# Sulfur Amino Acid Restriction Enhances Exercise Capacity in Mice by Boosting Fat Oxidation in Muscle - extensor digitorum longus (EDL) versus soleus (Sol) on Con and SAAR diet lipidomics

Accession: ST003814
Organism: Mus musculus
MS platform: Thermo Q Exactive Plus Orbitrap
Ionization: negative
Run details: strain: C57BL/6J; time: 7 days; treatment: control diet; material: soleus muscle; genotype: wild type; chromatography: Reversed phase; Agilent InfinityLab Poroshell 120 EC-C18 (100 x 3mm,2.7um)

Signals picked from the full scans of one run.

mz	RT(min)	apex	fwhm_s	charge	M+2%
382.305	7.73	1.8e5	10	-	-
288.226	7.73	1.7e5	24	-	-
576.331	7.73	1.5e5	12	-	-
517.331	7.73	1.4e5	8	-	-
355.204	7.75	5.5e5	12	-	-
354.273	7.75	4.2e5	21	-	-
541.375	7.75	3.1e5	39	-	-
357.301	7.75	2.8e5	17	-	-
375.218	7.75	2.4e5	58	-	-
478.053	7.75	2.2e5	12	-	-
537.379	7.75	1.7e5	56	-	-
480.051	7.75	1.6e5	14	-	-
543.390	7.75	1.6e5	40	-	-
557.406	7.75	1.4e5	46	-	-
369.301	7.78	1.2e6	11	1	-
500.359	7.78	1.0e6	11	1	-
365.270	7.78	1.0e6	12	1	-
478.017	7.78	6.9e5	10	-	-
371.281	7.78	6.2e5	29	-	-
649.352	7.78	4.9e5	7	-	-
371.140	7.78	4.4e5	10	-	-
511.364	7.78	4.1e5	57	1	-
595.312	7.78	2.8e5	8	-	-
513.380	7.78	2.6e5	72	-	-
649.412	7.78	2.5e5	7	-	-
319.219	7.78	2.4e5	22	-	-
219.892	7.78	2.2e5	7	-	-
587.265	7.78	2.0e5	12	-	-
492.201	7.78	1.8e5	15	-	-
511.254	7.78	1.6e5	8	-	-
337.206	7.80	1.1e6	12	1	-
627.370	7.80	7.8e5	7	1	-
611.434	7.80	5.0e5	6	-	-
497.349	7.80	3.9e5	50	-	-
631.402	7.80	2.8e5	7	-	-
322.239	7.80	2.3e5	8	-	-
567.296	7.80	2.3e5	10	-	-
754.526	7.80	2.2e5	6	-	-
633.415	7.80	2.2e5	6	-	-
409.169	7.80	2.1e5	7	-	-
557.322	7.80	2.0e5	21	-	-
477.187	7.80	1.9e5	7	-	-
629.385	7.80	1.7e5	8	-	-
736.516	7.82	1.4e6	8	1	19
422.328	7.82	1.0e6	11	1	-
285.244	7.82	7.0e5	29	1	-
379.285	7.82	5.5e5	17	1	-
499.364	7.82	3.8e5	49	-	-
378.338	7.82	3.4e5	8	-	-
350.233	7.82	3.1e5	8	-	-
700.516	7.82	2.4e5	6	-	-
527.396	7.82	2.0e5	60	-	-
818.520	7.82	1.8e5	6	-	-
510.043	7.82	1.8e5	8	-	-
411.312	7.85	1.2e6	15	1	-
253.181	7.85	1.2e6	14	1	15
385.296	7.85	1.1e6	14	1	-
303.197	7.85	6.3e5	26	-	-
564.352	7.85	6.2e5	10	1	-
469.354	7.85	6.0e5	33	1	-
438.359	7.85	5.8e5	8	1	-
506.049	7.85	5.3e5	11	-	-
508.045	7.85	4.9e5	11	-	-
427.210	7.85	4.5e5	11	1	-
371.317	7.85	3.7e5	13	-	-
768.543	7.85	2.9e5	6	-	-
659.395	7.85	2.7e5	8	-	-
361.238	7.85	2.2e5	14	-	-
581.406	7.85	1.8e5	67	-	-
372.218	7.85	1.7e5	7	-	-
597.401	7.85	1.6e5	64	-	-
344.223	7.85	1.5e5	11	-	-
398.159	7.85	1.4e5	7	-	-
552.331	7.87	1.3e6	13	1	-
303.233	7.87	8.7e5	10	1	-
381.232	7.87	8.0e5	11	1	-
327.233	7.87	4.7e5	10	1	-
329.161	7.87	3.2e5	14	-	-
506.349	7.87	3.2e5	10	-	-
530.350	7.87	2.6e5	7	1	-
357.171	7.87	2.0e5	7	-	-
762.535	7.87	1.7e5	6	-	-
485.385	7.87	1.7e5	61	-	-
365.138	7.87	1.5e5	6	-	-
399.312	7.89	7.9e5	14	1	-
309.244	7.89	6.7e5	13	1	-
267.233	7.89	3.2e5	17	-	-
513.310	7.89	2.8e5	13	-	-
457.354	7.89	2.1e5	36	-	-
571.386	7.89	1.6e5	53	-	-
425.258	7.91	5.9e5	10	1	-
553.281	7.91	2.9e5	15	-	-
543.317	7.91	2.6e5	10	-	-
421.205	7.91	2.4e5	11	-	-
232.976	7.91	1.7e5	151	-	-
304.200	7.91	1.4e5	19	-	-
349.238	7.94	6.8e5	19	1	-
329.212	7.94	5.0e5	13	1	-
483.369	7.94	4.8e5	56	-	-
261.150	7.94	4.5e5	11	-	-
